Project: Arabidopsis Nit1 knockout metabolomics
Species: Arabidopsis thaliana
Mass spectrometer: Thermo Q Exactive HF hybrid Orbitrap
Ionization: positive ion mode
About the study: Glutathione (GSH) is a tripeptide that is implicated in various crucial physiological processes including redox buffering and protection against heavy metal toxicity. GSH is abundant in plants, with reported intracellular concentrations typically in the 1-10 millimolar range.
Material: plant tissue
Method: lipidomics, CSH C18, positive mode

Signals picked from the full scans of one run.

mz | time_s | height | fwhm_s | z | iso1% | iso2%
645.4159 | 144 | 5.5e5 | 3 | 1 | 48 | -
772.4770 | 144 | 2.4e6 | 3 | 1 | 48 | 13
794.4593 | 144 | 9.9e5 | 2 | 1 | 37 | -
822.4907 | 145 | 2.3e6 | 3 | 1 | 48 | 14
453.3555 | 146 | 2.1e6 | 2 | 1 | 26 | -
497.3632 | 146 | 1.7e6 | 2 | 1 | 35 | -
413.3632 | 146 | 1.6e6 | 2 | 1 | 27 | -
1064.0955 | 146 | 1.6e6 | 18 | 2 | 65 | -
1063.8450 | 146 | 1.3e6 | 11 | 1 | 41 | -
660.4245 | 146 | 9.2e5 | 6 | - | - | -
476.4318 | 146 | 5.5e5 | 2 | - | - | -
433.3107 | 146 | 8.2e5 | 3 | 1 | 38 | -
415.3001 | 147 | 2.7e6 | 3 | 1 | 33 | 5
313.2741 | 148 | 1.2e6 | 3 | 1 | 19 | -
330.3007 | 148 | 7.7e5 | 3 | 1 | 26 | -
358.3322 | 148 | 7.1e5 | 3 | 1 | 25 | -
284.3316 | 148 | 1.5e6 | 4 | 1 | 20 | -
430.3897 | 148 | 1.5e6 | 3 | 1 | 28 | 3
301.1413 | 149 | 2.2e6 | 10 | 1 | 19 | -
298.3474 | 149 | 5.2e5 | 3 | 1 | 19 | -
680.4875 | 149 | 4.1e6 | 3 | 1 | 38 | 9
702.4698 | 149 | 5.5e5 | 3 | 1 | 38 | -
654.3330 | 150 | 1.2e6 | 2 | 1 | 39 | 9
354.3371 | 150 | 1.1e6 | 3 | 1 | 27 | -
682.3649 | 150 | 7.3e5 | 3 | 1 | 39 | 11
399.3951 | 150 | 5.2e5 | 3 | 1 | 31 | -
758.4614 | 151 | 3.0e6 | 3 | 1 | 43 | 10
513.3581 | 151 | 2.6e6 | 2 | 1 | 40 | 8
535.3402 | 151 | 8.5e5 | 3 | 1 | 37 | -
780.4434 | 151 | 5.8e5 | 3 | 1 | 34 | -
565.4048 | 151 | 1.4e6 | 3 | 1 | 43 | -
848.5060 | 152 | 8.6e5 | 4 | 1 | 57 | 12
214.0803 | 152 | 1.1e6 | 22 | - | - | -
270.2795 | 153 | 7.8e5 | 3 | 1 | 20 | -
415.2371 | 154 | 6.2e5 | 5 | - | - | -
421.2544 | 154 | 6.0e5 | 5 | 1 | 25 | -
483.2250 | 154 | 5.4e5 | 5 | 1 | 19 | -
745.5152 | 155 | 1.0e6 | 3 | 1 | 51 | -
369.2406 | 155 | 7.6e5 | 3 | 1 | 17 | 32
735.4866 | 155 | 5.6e5 | 3 | 1 | 43 | 41
313.2739 | 155 | 3.1e6 | 3 | 1 | 21 | -
683.5445 | 155 | 3.0e6 | 3 | 1 | 43 | 10
481.3681 | 155 | 1.2e6 | 3 | 1 | 36 | -
802.5234 | 155 | 9.0e5 | 3 | 1 | 48 | -
421.3471 | 155 | 6.7e5 | 3 | 1 | 29 | -
521.3610 | 155 | 6.1e5 | 2 | 1 | 31 | -
239.2370 | 155 | 5.6e5 | 3 | - | - | -
660.4219 | 156 | 3.7e6 | 3 | 1 | 38 | 7
593.2767 | 156 | 1.3e6 | 3 | 1 | 35 | 5
682.4038 | 156 | 1.1e6 | 4 | 1 | 24 | -
706.5022 | 156 | 7.7e5 | 4 | 1 | 42 | -
768.4812 | 156 | 6.7e5 | 3 | 1 | 48 | -
141.0006 | 157 | 3.1e6 | 21 | 1 | 7 | -
674.4638 | 157 | 1.7e6 | 3 | 1 | 47 | 12
679.4190 | 157 | 2.4e6 | 2 | 1 | 53 | 10
695.3932 | 157 | 4.9e5 | 2 | 1 | 34 | -
285.2216 | 158 | 1.2e6 | 4 | 1 | 20 | -
639.4040 | 158 | 8.8e5 | 17 | - | - | -
150.3535 | 158 | 6.7e5 | 3 | - | - | -
585.4220 | 158 | 6.1e5 | 6 | 1 | 21 | -
806.4591 | 158 | 2.0e6 | 3 | 1 | 48 | 12
828.4409 | 158 | 9.1e5 | 3 | 1 | 53 | 13
696.4821 | 159 | 1.6e6 | 3 | 1 | 42 | 9
282.2219 | 162 | 7.5e5 | 3 | 1 | 19 | -
419.2776 | 162 | 6.0e5 | 3 | 1 | 18 | -
790.5241 | 164 | 7.0e5 | 3 | 1 | 42 | 15
698.3993 | 165 | 6.9e5 | 3 | 1 | 31 | -
654.4351 | 165 | 4.3e6 | 3 | 1 | 36 | 10
676.4171 | 165 | 1.4e6 | 3 | 1 | 36 | 8
270.2795 | 165 | 6.6e5 | 2 | 1 | 24 | -
623.4079 | 166 | 2.9e6 | 4 | 1 | 43 | 8
646.4842 | 166 | 1.2e6 | 3 | 1 | 53 | 9
565.4048 | 166 | 7.8e5 | 5 | 1 | 44 | -
379.2823 | 166 | 8.8e5 | 3 | 1 | 23 | -
678.4715 | 166 | 8.7e5 | 4 | 1 | 41 | 14
131.1625 | 166 | 6.2e5 | 12 | - | - | -
599.4104 | 169 | 3.1e6 | 3 | - | - | -
270.2431 | 170 | 5.0e6 | 3 | 1 | 19 | 1
748.4769 | 170 | 3.0e6 | 3 | 1 | 50 | 13
141.0006 | 170 | 2.8e6 | 5 | - | - | -
244.1911 | 170 | 1.9e6 | 3 | 1 | 15 | -
208.1700 | 170 | 1.4e6 | 3 | 1 | 14 | -
770.4591 | 170 | 1.1e6 | 3 | 1 | 32 | 20
209.1540 | 170 | 1.0e6 | 3 | - | - | -
227.2120 | 170 | 1.0e6 | 3 | 1 | 17 | -
430.3645 | 170 | 8.4e5 | 3 | 1 | 40 | -
250.1781 | 170 | 6.5e5 | 3 | 1 | 18 | -
191.1432 | 170 | 5.8e5 | 2 | - | - | -
193.1590 | 170 | 5.5e5 | 3 | 1 | 15 | -
211.1697 | 170 | 5.3e5 | 3 | - | - | -
424.2828 | 170 | 5.2e5 | 3 | - | - | -
173.1327 | 170 | 5.1e5 | 2 | - | - | -
473.4321 | 170 | 1.0e6 | 3 | 1 | 28 | -
567.4207 | 172 | 8.4e5 | 3 | 1 | 52 | 11
565.4045 | 172 | 5.0e5 | 3 | - | - | -
776.5084 | 172 | 1.9e6 | 2 | 1 | 44 | 21
374.3270 | 172 | 1.1e6 | 3 | 1 | 22 | -
783.4665 | 172 | 7.9e5 | 3 | 1 | 60 | -
357.3004 | 172 | 7.7e5 | 3 | 1 | 26 | -
150.3536 | 172 | 6.9e5 | 3 | - | - | -
131.1625 | 173 | 6.8e5 | 7 | - | - | -
785.4821 | 173 | 5.2e6 | 5 | 1 | 47 | 13
636.4245 | 173 | 1.8e6 | 4 | 1 | 39 | 9
824.5457 | 173 | 1.3e6 | 4 | 1 | 55 | 14
658.4063 | 173 | 4.9e5 | 4 | 1 | 39 | -
780.5268 | 174 | 7.6e5 | 4 | 1 | 46 | -
745.4898 | 174 | 5.6e5 | 4 | 1 | 53 | -
216.0948 | 174 | 8.1e5 | 40 | - | - | -
141.0006 | 175 | 3.3e6 | 19 | - | - | -
217.0888 | 175 | 9.1e5 | 66 | - | - | -
324.2173 | 176 | 4.4e6 | 32 | 1 | 20 | 3
801.4778 | 176 | 3.4e6 | 4 | 1 | 47 | 14
802.5243 | 176 | 2.2e6 | 2 | 1 | 56 | 16
796.5210 | 176 | 2.0e6 | 4 | 1 | 42 | 14
760.4770 | 176 | 1.1e6 | 2 | 1 | 40 | 11
301.1413 | 176 | 3.1e6 | 18 | - | - | -
439.3577 | 177 | 1.0e6 | 2 | 1 | 38 | -
734.4616 | 177 | 9.3e5 | 2 | 1 | 53 | -
479.3521 | 177 | 5.2e5 | 2 | - | - | -
283.2634 | 177 | 3.5e6 | 2 | 1 | 20 | -
850.5217 | 177 | 2.3e6 | 3 | 1 | 54 | 15
328.3213 | 177 | 8.7e5 | 3 | 1 | 17 | -
265.2527 | 177 | 5.0e5 | 2 | - | - | -
794.5343 | 178 | 1.4e6 | 4 | 1 | 60 | -
778.5112 | 178 | 1.1e6 | 3 | 1 | 44 | -
150.3536 | 178 | 8.2e5 | 3 | - | - | -
300.2900 | 178 | 7.1e5 | 2 | 1 | 22 | -
334.3107 | 178 | 6.9e5 | 2 | - | - | -
150.3575 | 178 | 5.5e5 | 3 | - | - | -
270.2431 | 178 | 4.4e6 | 2 | 1 | 16 | -
473.4318 | 178 | 1.2e6 | 2 | 1 | 35 | -
208.1700 | 178 | 9.1e5 | 3 | - | - | -
430.3642 | 178 | 8.7e5 | 2 | 1 | 30 | -
193.1589 | 178 | 8.5e5 | 2 | - | - | -
227.2120 | 178 | 8.4e5 | 2 | - | - | -
211.1697 | 178 | 8.2e5 | 2 | - | - | -
209.1540 | 178 | 6.6e5 | 3 | - | - | -
408.3089 | 179 | 4.7e6 | 3 | 1 | 24 | 5
214.0803 | 179 | 1.1e6 | 17 | - | - | -
250.1781 | 179 | 5.2e5 | 3 | - | - | -
310.3108 | 179 | 9.8e5 | 2 | 1 | 20 | -
455.3351 | 179 | 5.4e5 | 2 | 1 | 13 | -
1154.0044 | 180 | 4.0e6 | 2 | 3 | 193 | -
975.5656 | 180 | 1.2e6 | 6 | 1 | 56 | 19
466.3746 | 180 | 6.4e5 | 2 | 1 | 28 | -
362.3269 | 180 | 4.5e6 | 3 | 1 | 24 | -
711.5759 | 180 | 1.9e6 | 2 | 1 | 41 | 8
796.5209 | 180 | 1.8e6 | 3 | 1 | 60 | 17
810.5291 | 180 | 1.7e6 | 4 | 1 | 45 | -
327.2897 | 180 | 1.2e6 | 3 | 1 | 23 | -
435.2700 | 180 | 1.0e6 | 3 | 1 | 16 | -
801.4775 | 180 | 4.0e6 | 4 | 1 | 48 | 16
284.2951 | 180 | 1.7e6 | 2 | 1 | 21 | -
599.4102 | 180 | 1.6e6 | 2 | - | - | -
792.5187 | 180 | 1.6e6 | 2 | 1 | 47 | -
991.5617 | 180 | 1.3e6 | 4 | 1 | 52 | 20
986.6061 | 180 | 1.0e6 | 3 | 1 | 53 | 19
429.2527 | 180 | 5.3e5 | 3 | - | - | -
550.3594 | 181 | 5.2e5 | 6 | - | - | -
830.4568 | 181 | 1.9e6 | 3 | 1 | 43 | 10
845.5034 | 181 | 1.2e6 | 2 | 1 | 46 | -
783.4667 | 182 | 5.0e6 | 3 | 1 | 49 | -
778.5112 | 182 | 9.0e5 | 3 | 1 | 47 | -
196.6195 | 182 | 5.2e5 | 2 | - | - | -
973.5510 | 182 | 1.3e6 | 3 | 1 | 59 | -
131.1625 | 182 | 8.7e5 | 15 | - | - | -
748.4766 | 183 | 8.9e5 | 3 | 1 | 50 | -
1059.8457 | 183 | 1.3e6 | 9 | 2 | 106 | -
214.1018 | 183 | 1.0e6 | 14 | - | - | -
439.3576 | 184 | 6.0e5 | 2 | 1 | 31 | -
600.4170 | 184 | 2.6e6 | 4 | - | - | -
1060.0965 | 184 | 1.7e6 | 9 | 2 | 69 | -
796.5510 | 184 | 1.3e6 | 2 | 1 | 49 | -
181.1225 | 184 | 1.2e6 | 3 | 1 | 12 | -
150.3535 | 184 | 9.0e5 | 2 | - | - | -
918.6621 | 184 | 8.8e5 | 2 | 2 | 163 | -
457.3683 | 184 | 7.1e5 | 2 | 1 | 28 | -
491.3523 | 184 | 6.8e5 | 2 | 1 | 31 | -
1059.5933 | 184 | 6.6e5 | 6 | - | - | -
467.2795 | 184 | 6.1e5 | 2 | - | - | -
150.3575 | 184 | 5.9e5 | 2 | - | - | -
1076.9011 | 185 | 4.9e6 | 3 | 3 | 180 | -
796.5162 | 185 | 1.3e6 | 3 | - | - | -
1082.5729 | 185 | 1.1e6 | 3 | 3 | 143 | -
1084.2296 | 185 | 7.4e5 | 3 | 3 | 155 | -
352.3942 | 185 | 3.5e6 | 2 | 1 | 28 | -
780.5268 | 185 | 2.5e6 | 2 | 1 | 43 | 14
583.4369 | 185 | 9.8e5 | 1 | - | - | -
854.5551 | 185 | 5.6e5 | 4 | 1 | 47 | -
607.2918 | 185 | 5.6e5 | 2 | - | - | -
599.4101 | 186 | 2.4e6 | 2 | - | - | -
450.3795 | 186 | 1.7e6 | 3 | 1 | 24 | -
478.4109 | 186 | 6.2e5 | 2 | 1 | 32 | -
415.3423 | 186 | 5.8e5 | 3 | - | - | -
433.3527 | 186 | 5.5e5 | 2 | 1 | 21 | -
379.2635 | 186 | 2.1e6 | 3 | 1 | 28 | -
363.2685 | 186 | 7.0e5 | 3 | 1 | 29 | -
437.3420 | 187 | 2.1e6 | 2 | 1 | 33 | -
302.1447 | 187 | 6.0e5 | 10 | - | - | -
440.7889 | 188 | 6.7e5 | 3 | 2 | 58 | -
341.2691 | 188 | 8.7e5 | 2 | - | - | -
441.3942 | 188 | 4.3e6 | 2 | 1 | 26 | -
481.3868 | 188 | 2.6e6 | 2 | 1 | 31 | -
754.4663 | 188 | 1.9e6 | 2 | 1 | 47 | -
489.2805 | 188 | 1.6e6 | 3 | 1 | 31 | -
788.5433 | 188 | 7.7e5 | 3 | 1 | 40 | -
636.4481 | 188 | 6.1e5 | 2 | - | - | -
641.4034 | 188 | 5.3e5 | 2 | - | - | -
479.2517 | 189 | 1.9e6 | 3 | 1 | 28 | -
567.4206 | 189 | 1.7e6 | 2 | 1 | 35 | 11
812.5063 | 189 | 7.9e5 | 2 | - | - | -
655.4191 | 189 | 5.9e5 | 2 | - | - | -
770.5331 | 189 | 5.9e5 | 3 | 1 | 52 | -
483.2633 | 189 | 5.9e5 | 3 | 1 | 21 | -
708.5185 | 189 | 9.4e5 | 2 | - | - | -
826.5605 | 190 | 5.4e6 | 2 | 1 | 52 | 12
819.5969 | 190 | 4.2e6 | 3 | 1 | 44 | 12
437.2667 | 190 | 4.2e6 | 3 | 1 | 24 | 6
783.4661 | 190 | 2.2e6 | 2 | 1 | 44 | -
1148.6721 | 190 | 1.7e6 | 2 | 3 | 245 | -
485.3609 | 190 | 1.2e6 | 2 | 1 | 38 | -
463.3788 | 190 | 6.4e5 | 2 | - | - | -
479.3527 | 190 | 5.5e5 | 1 | - | - | -
600.4176 | 190 | 4.0e6 | 5 | - | - | -
623.4079 | 190 | 2.4e6 | 11 | 1 | 45 | -
778.5095 | 190 | 7.3e5 | 2 | - | - | -
481.2480 | 190 | 5.6e5 | 3 | - | - | -
844.4968 | 191 | 1.1e6 | 2 | - | - | -
826.5208 | 191 | 2.5e6 | 2 | 1 | 46 | 15
822.5659 | 191 | 2.1e6 | 4 | 1 | 46 | 11
359.3159 | 191 | 1.1e6 | 2 | - | - | -
567.4419 | 191 | 7.3e5 | 2 | - | - | -
849.4527 | 191 | 6.9e5 | 2 | - | - | -
281.1653 | 191 | 5.3e5 | 6 | - | - | -
242.1209 | 191 | 5.0e5 | 168 | - | - | -
426.7915 | 191 | 4.9e5 | 3 | - | - | -
852.5764 | 192 | 4.5e6 | 3 | 1 | 54 | 15
599.4105 | 192 | 1.7e6 | 3 | - | - | -
523.3610 | 192 | 1.5e6 | 2 | 1 | 34 | -
150.3535 | 192 | 1.0e6 | 3 | - | - | -
428.7889 | 192 | 9.5e5 | 3 | 2 | 45 | -
803.4930 | 192 | 8.7e5 | 2 | - | - | -
481.3868 | 192 | 8.1e5 | 2 | - | - | -
741.4567 | 192 | 7.7e5 | 2 | - | - | -
491.3523 | 192 | 7.5e5 | 2 | 1 | 32 | -
366.2643 | 192 | 7.4e5 | 23 | - | - | -
150.3574 | 192 | 7.0e5 | 3 | - | - | -
341.3057 | 192 | 6.7e5 | 2 | - | - | -
828.4941 | 192 | 2.9e6 | 2 | 1 | 62 | -
919.1637 | 192 | 2.8e6 | 2 | 2 | 73 | -
833.4495 | 192 | 6.8e5 | 2 | - | - | -
518.4058 | 192 | 6.6e5 | 3 | 1 | 48 | -
855.4311 | 192 | 5.0e5 | 2 | - | - | -
666.4716 | 193 | 3.9e6 | 2 | 1 | 34 | 8
413.2667 | 193 | 1.3e6 | 5 | 1 | 26 | -
688.4535 | 193 | 1.1e6 | 2 | - | - | -
784.5124 | 193 | 9.5e5 | 3 | - | - | -
478.3898 | 193 | 9.0e5 | 7 | - | - | -
818.5317 | 193 | 7.4e5 | 3 | 1 | 44 | -
724.5140 | 193 | 5.2e5 | 2 | - | - | -
814.5545 | 193 | 5.0e5 | 5 | - | - | -
301.1412 | 193 | 2.0e6 | 5 | 1 | 17 | -
436.3425 | 193 | 2.0e6 | 5 | - | - | -
722.4764 | 193 | 9.7e5 | 2 | 1 | 47 | -
214.0804 | 194 | 9.7e5 | 3 | - | - | -
159.0305 | 194 | 6.6e5 | 6 | - | - | -
830.5549 | 194 | 2.1e6 | 3 | 1 | 55 | 14
441.7966 | 194 | 1.0e6 | 4 | 2 | 57 | -
410.7783 | 194 | 8.4e5 | 4 | 2 | 47 | -
975.5657 | 194 | 7.9e5 | 2 | 1 | 48 | -
433.7991 | 194 | 7.6e5 | 3 | 2 | 71 | -
922.5795 | 194 | 5.6e5 | 3 | 1 | 53 | -
565.4045 | 194 | 5.3e5 | 4 | 1 | 51 | -
181.1224 | 195 | 1.7e6 | 4 | 1 | 13 | -
806.4566 | 195 | 1.3e6 | 2 | 1 | 40 | -
190.6195 | 195 | 1.0e6 | 2 | - | - | -
190.6251 | 195 | 6.5e5 | 2 | - | - | -
813.5124 | 195 | 4.1e6 | 2 | 1 | 50 | -
812.5444 | 195 | 3.6e6 | 4 | 1 | 38 | -
829.5084 | 195 | 3.0e6 | 3 | 1 | 40 | 14
848.5812 | 195 | 2.0e6 | 7 | 1 | 63 | 18
1071.5684 | 195 | 1.8e6 | 2 | 3 | 230 | -
820.5494 | 195 | 1.4e6 | 8 | 1 | 51 | -
527.3374 | 195 | 8.6e5 | 3 | 1 | 41 | -
786.5281 | 195 | 5.4e5 | 3 | 1 | 40 | -
842.5613 | 195 | 4.8e5 | 2 | - | - | -
794.5341 | 195 | 3.8e6 | 3 | 1 | 48 | -
810.5279 | 195 | 2.6e6 | 3 | 1 | 53 | -
298.3109 | 195 | 1.2e6 | 2 | - | - | -
214.1018 | 195 | 1.0e6 | 7 | - | - | -
324.3265 | 195 | 7.5e5 | 2 | - | - | -
233.1124 | 195 | 5.7e5 | 18 | - | - | -
792.5175 | 195 | 5.3e5 | 3 | - | - | -
489.3133 | 196 | 1.6e6 | 2 | 1 | 32 | -
824.5528 | 196 | 4.9e6 | 3 | 1 | 58 | -
600.4175 | 196 | 4.1e6 | 3 | - | - | -
808.5567 | 196 | 2.4e6 | 3 | 1 | 46 | -
611.4676 | 196 | 2.3e6 | 3 | 1 | 35 | 16
557.4432 | 196 | 2.1e6 | 2 | 2 | 69 | -
285.2791 | 196 | 1.7e6 | 2 | 1 | 21 | -
773.5195 | 196 | 1.3e6 | 3 | 1 | 56 | 20
736.5980 | 196 | 1.2e6 | 2 | 2 | 75 | -
156.1133 | 196 | 8.9e5 | 88 | - | - | -
604.4346 | 196 | 8.1e5 | 3 | - | - | -
249.2579 | 196 | 7.7e5 | 2 | - | - | -
404.3727 | 196 | 7.4e5 | 2 | - | - | -
660.4607 | 196 | 6.8e5 | 2 | 1 | 61 | -
770.4975 | 196 | 6.6e5 | 2 | 1 | 28 | -
413.3418 | 196 | 5.1e5 | 3 | - | - | -
780.5259 | 197 | 5.3e6 | 2 | 1 | 56 | 15
806.5347 | 197 | 4.3e6 | 3 | 1 | 48 | -
682.4666 | 197 | 3.3e6 | 2 | 1 | 43 | -
776.5091 | 197 | 3.0e6 | 2 | 1 | 40 | 25
772.5116 | 197 | 1.1e6 | 2 | - | - | -
365.3239 | 197 | 1.0e6 | 3 | - | - | -
236.0741 | 197 | 8.5e5 | 42 | - | - | -
425.3421 | 197 | 7.4e5 | 2 | - | - | -
970.6099 | 197 | 5.8e5 | 3 | 1 | 84 | -
754.5018 | 197 | 5.4e5 | 3 | - | - | -
629.4029 | 197 | 3.2e6 | 3 | 1 | 36 | -
420.2901 | 197 | 5.9e5 | 3 | - | - | -
284.2951 | 197 | 5.6e5 | 3 | - | - | -
736.4926 | 198 | 4.6e6 | 2 | 1 | 46 | -
790.5595 | 198 | 1.2e6 | 2 | 1 | 54 | -
744.5188 | 198 | 9.0e5 | 2 | - | - | -
335.2585 | 198 | 6.8e5 | 2 | - | - | -
801.5774 | 198 | 4.9e5 | 4 | 1 | 51 | -
798.5661 | 198 | 3.4e6 | 2 | 1 | 48 | 11
787.4961 | 198 | 1.5e6 | 2 | - | - | -
758.4737 | 198 | 1.4e6 | 2 | 1 | 61 | 24
449.2860 | 198 | 8.2e5 | 2 | 1 | 24 | -
358.3086 | 198 | 7.0e5 | 2 | - | - | -
810.4905 | 198 | 5.4e5 | 2 | - | - | -
812.5121 | 198 | 4.9e6 | 3 | - | - | -
567.4205 | 198 | 4.1e6 | 2 | 1 | 45 | 12
262.2533 | 198 | 3.8e6 | 2 | 1 | 19 | -
856.5715 | 198 | 2.1e6 | 3 | 1 | 44 | -
624.4481 | 198 | 1.1e6 | 1 | 1 | 45 | -
381.3845 | 198 | 6.9e5 | 2 | - | - | -
834.5667 | 198 | 6.9e5 | 2 | 1 | 57 | -
568.3809 | 198 | 6.8e5 | 2 | - | - | -
256.2276 | 198 | 6.5e5 | 2 | - | - | -
781.4626 | 198 | 6.0e5 | 2 | 1 | 19 | -
828.5759 | 198 | 5.9e5 | 2 | 1 | 42 | -
419.2949 | 198 | 5.5e5 | 2 | - | - | -
214.0742 | 199 | 5.0e5 | 7 | - | - | -
441.7969 | 200 | 9.5e5 | 3 | 2 | 58 | -
730.4667 | 200 | 2.3e6 | 2 | 1 | 38 | -
628.1956 | 200 | 1.9e6 | 2 | 1 | 49 | 41
815.5285 | 200 | 1.1e6 | 2 | 1 | 36 | -
607.4200 | 200 | 7.5e5 | 2 | 1 | 41 | -
425.3420 | 200 | 6.3e5 | 2 | - | - | -
788.5445 | 201 | 1.6e6 | 2 | 1 | 55 | -
882.5871 | 201 | 1.2e6 | 2 | 1 | 50 | 18
826.5239 | 201 | 1.1e6 | 2 | 1 | 48 | 18
366.2643 | 201 | 8.9e5 | 17 | 1 | 26 | -
325.2209 | 201 | 8.3e5 | 8 | 1 | 15 | -
479.3527 | 201 | 3.9e6 | 2 | 1 | 33 | -
413.3420 | 201 | 1.2e6 | 3 | 1 | 29 | -
131.1625 | 201 | 1.1e6 | 25 | - | - | -
664.4559 | 201 | 5.2e5 | 3 | 1 | 44 | -
301.1414 | 202 | 4.0e6 | 7 | 1 | 19 | 2
1007.5566 | 202 | 1.5e6 | 2 | 1 | 65 | 19
312.3265 | 202 | 1.3e6 | 2 | 1 | 19 | -
519.3453 | 202 | 1.2e6 | 2 | 1 | 36 | -
542.4214 | 202 | 1.1e6 | 2 | 1 | 37 | -
419.3314 | 202 | 5.9e5 | 2 | - | - | -
401.3421 | 202 | 1.2e6 | 2 | 1 | 32 | -
1002.6012 | 202 | 7.5e5 | 3 | 1 | 67 | 27
324.2174 | 203 | 4.4e6 | 8 | - | - | -
298.3108 | 203 | 1.1e6 | 2 | 1 | 23 | -
802.5608 | 203 | 4.8e5 | 3 | 1 | 41 | -
798.5642 | 203 | 2.7e6 | 8 | 1 | 48 | 14
765.4560 | 203 | 8.4e5 | 3 | 1 | 55 | 14
420.7735 | 203 | 7.3e5 | 3 | 2 | 34 | -
686.4769 | 203 | 6.7e5 | 2 | 1 | 48 | -
824.5417 | 203 | 6.5e5 | 2 | 1 | 51 | -
396.3476 | 203 | 5.9e5 | 2 | 1 | 19 | -
441.3736 | 203 | 5.0e5 | 2 | 1 | 34 | -
840.5407 | 204 | 1.4e6 | 4 | 1 | 47 | -
427.7993 | 204 | 1.3e6 | 3 | 2 | 46 | -
876.5739 | 204 | 9.4e5 | 3 | 1 | 53 | -
820.5478 | 204 | 7.0e5 | 6 | - | - | -
836.5824 | 204 | 6.7e5 | 3 | 1 | 58 | -
814.5605 | 204 | 1.6e6 | 4 | 1 | 48 | -
583.4154 | 205 | 1.0e6 | 5 | - | - | -
776.5090 | 205 | 9.5e5 | 2 | 1 | 50 | 13
336.2325 | 205 | 5.0e5 | 2 | - | - | -
232.1198 | 205 | 1.2e6 | 41 | - | - | -
214.1022 | 205 | 1.2e6 | 8 | - | - | -
846.5139 | 205 | 8.3e5 | 2 | 1 | 52 | -
851.4699 | 205 | 7.0e5 | 2 | 1 | 38 | -
312.3265 | 205 | 6.0e5 | 2 | - | - | -
772.5499 | 206 | 4.2e6 | 3 | 1 | 48 | 14
830.5107 | 206 | 1.2e6 | 2 | 1 | 48 | 19
442.8046 | 206 | 9.9e5 | 3 | 2 | 45 | -
678.4945 | 206 | 7.3e5 | 2 | - | - | -
924.5947 | 206 | 6.3e5 | 1 | 1 | 49 | -
300.1449 | 206 | 1.1e6 | 35 | - | - | -
434.8068 | 206 | 8.5e5 | 4 | 2 | 42 | -
